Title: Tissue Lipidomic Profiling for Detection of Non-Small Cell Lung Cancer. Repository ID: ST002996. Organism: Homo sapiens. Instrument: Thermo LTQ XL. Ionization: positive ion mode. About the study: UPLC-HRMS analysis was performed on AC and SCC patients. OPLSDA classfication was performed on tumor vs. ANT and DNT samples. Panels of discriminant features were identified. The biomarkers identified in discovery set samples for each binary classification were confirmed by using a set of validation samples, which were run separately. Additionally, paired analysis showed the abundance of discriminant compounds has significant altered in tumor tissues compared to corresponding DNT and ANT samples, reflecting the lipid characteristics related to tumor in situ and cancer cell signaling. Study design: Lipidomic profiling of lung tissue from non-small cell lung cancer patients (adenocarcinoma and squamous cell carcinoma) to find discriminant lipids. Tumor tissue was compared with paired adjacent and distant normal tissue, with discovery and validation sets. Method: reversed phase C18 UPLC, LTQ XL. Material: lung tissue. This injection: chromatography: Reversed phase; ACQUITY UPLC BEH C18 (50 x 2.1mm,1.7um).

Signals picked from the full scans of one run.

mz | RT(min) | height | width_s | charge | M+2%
283.293 | 1.67 | 1.4e4 | 17 | - | -
563.582 | 1.67 | 1.4e4 | 21 | 1 | -
623.546 | 1.67 | 1.2e4 | 21 | 1 | -
282.260 | 1.67 | 1.1e4 | 17 | 1 | -
563.535 | 1.67 | 1.0e4 | 17 | 1 | -
391.294 | 1.67 | 6.5e3 | 38 | - | -
464.325 | 1.67 | 4.5e3 | 25 | - | -
191.146 | 1.74 | 4.7e4 | 21 | - | -
107.086 | 1.74 | 2.7e4 | 21 | - | -
623.534 | 1.74 | 2.4e4 | 17 | 1 | -
181.161 | 1.74 | 1.8e4 | 21 | - | -
209.180 | 1.74 | 1.6e4 | 21 | - | -
424.285 | 1.74 | 1.4e4 | 17 | - | -
665.581 | 1.74 | 1.2e4 | 17 | 1 | -
665.593 | 1.74 | 1.1e4 | 21 | 1 | -
424.292 | 1.74 | 1.0e4 | 13 | - | -
147.118 | 1.74 | 9.4e3 | 21 | - | -
334.254 | 1.74 | 5.6e3 | 25 | - | -
375.280 | 1.74 | 5.6e3 | 21 | - | -
398.251 | 1.74 | 5.0e3 | 25 | - | -
211.171 | 1.74 | 4.8e3 | 21 | - | -
398.257 | 1.74 | 4.6e3 | 21 | - | -
308.298 | 1.81 | 5.2e4 | 21 | 1 | -
227.167 | 1.81 | 3.1e4 | 35 | - | -
589.571 | 1.81 | 2.2e4 | 13 | 1 | -
688.373 | 1.81 | 1.1e4 | 13 | - | -
568.430 | 1.81 | 8.3e3 | 13 | - | -
589.581 | 1.81 | 6.8e3 | 17 | - | -
532.230 | 1.81 | 6.0e3 | 33 | - | -
444.365 | 1.81 | 5.8e3 | 22 | - | -
472.360 | 1.81 | 4.5e3 | 17 | - | -
296.298 | 1.88 | 2.7e4 | 24 | 1 | -
537.539 | 1.88 | 1.7e4 | 23 | - | -
551.555 | 1.88 | 1.4e4 | 13 | - | -
270.282 | 1.88 | 9.1e3 | 13 | - | -
561.539 | 1.88 | 8.1e3 | 17 | 1 | -
458.308 | 1.88 | 7.9e3 | 20 | 1 | -
408.310 | 1.88 | 5.0e3 | 17 | - | -
508.378 | 1.88 | 4.6e3 | 13 | - | -
510.395 | 1.95 | 2.4e4 | 10 | 1 | -
334.313 | 1.95 | 1.4e4 | 16 | 1 | -
602.465 | 1.95 | 7.0e3 | 9 | - | -
538.389 | 2.02 | 4.4e3 | 10 | - | -
426.470 | 2.03 | 2.0e4 | 8 | 1 | -
267.985 | 2.03 | 1.0e4 | 21 | - | -
561.439 | 2.03 | 4.9e3 | 6 | - | -
577.570 | 2.05 | 1.4e4 | 14 | 1 | 8
265.011 | 2.05 | 1.1e4 | 21 | - | -
104.071 | 2.05 | 5.4e3 | 28 | - | -
100.112 | 2.07 | 8.1e3 | 28 | - | -
813.593 | 2.07 | 4.1e3 | 9 | 2 | -
457.412 | 2.10 | 2.9e4 | 8 | 1 | -
212.151 | 2.10 | 9.5e3 | 18 | - | -
223.151 | 2.10 | 8.0e3 | 21 | - | -
483.425 | 2.10 | 7.7e3 | 10 | - | -
151.098 | 2.10 | 7.2e3 | 23 | - | -
218.141 | 2.10 | 6.3e3 | 27 | - | -
468.347 | 2.10 | 5.6e3 | 8 | 1 | -
792.080 | 2.10 | 4.7e3 | 9 | 2 | -
558.459 | 2.10 | 4.4e3 | 9 | - | -
813.575 | 2.10 | 4.3e3 | 10 | 2 | -
104.107 | 2.12 | 6.0e4 | 8 | - | -
162.114 | 2.12 | 2.7e4 | 34 | - | -
146.082 | 2.12 | 5.4e3 | 25 | - | -
205.088 | 2.12 | 5.4e3 | 29 | - | -
533.719 | 2.12 | 4.5e3 | 8 | 3 | -
174.162 | 2.14 | 4.6e4 | 60 | 1 | -
141.114 | 2.14 | 2.2e4 | 21 | - | -
204.125 | 2.14 | 1.8e4 | 25 | - | -
130.160 | 2.14 | 1.8e4 | 28 | - | -
186.045 | 2.14 | 1.4e4 | 27 | - | -
168.124 | 2.14 | 1.2e4 | 23 | - | -
103.112 | 2.14 | 9.9e3 | 28 | - | -
242.178 | 2.14 | 9.7e3 | 21 | - | -
280.166 | 2.14 | 9.3e3 | 23 | - | -
791.564 | 2.14 | 7.5e3 | 9 | 2 | -
256.178 | 2.14 | 5.3e3 | 27 | - | -
250.959 | 2.16 | 5.7e4 | 28 | - | -
328.324 | 2.16 | 4.3e4 | 7 | 1 | -
195.125 | 2.16 | 2.1e4 | 28 | - | -
116.144 | 2.16 | 1.8e4 | 28 | - | -
769.550 | 2.16 | 8.5e3 | 8 | 2 | -
125.108 | 2.16 | 7.9e3 | 28 | - | -
747.550 | 2.16 | 6.7e3 | 9 | 2 | -
158.119 | 2.16 | 6.2e3 | 16 | - | -
144.103 | 2.16 | 6.1e3 | 28 | - | -
769.563 | 2.16 | 5.8e3 | 9 | 2 | -
167.014 | 2.19 | 2.2e4 | 28 | - | -
225.151 | 2.19 | 1.2e4 | 23 | - | -
725.524 | 2.19 | 1.1e4 | 7 | 2 | -
747.538 | 2.19 | 9.6e3 | 7 | 2 | -
500.469 | 2.19 | 7.8e3 | 9 | 1 | -
508.440 | 2.21 | 3.1e4 | 8 | 1 | -
385.354 | 2.21 | 2.2e4 | 14 | 1 | -
447.329 | 2.21 | 1.0e4 | 5 | - | -
790.562 | 2.21 | 4.9e3 | 8 | - | -
387.271 | 2.21 | 4.5e3 | 7 | - | -
256.230 | 2.23 | 1.2e4 | 7 | - | -
950.640 | 2.23 | 1.1e4 | 7 | 1 | 15
725.539 | 2.23 | 5.3e3 | 7 | 2 | -
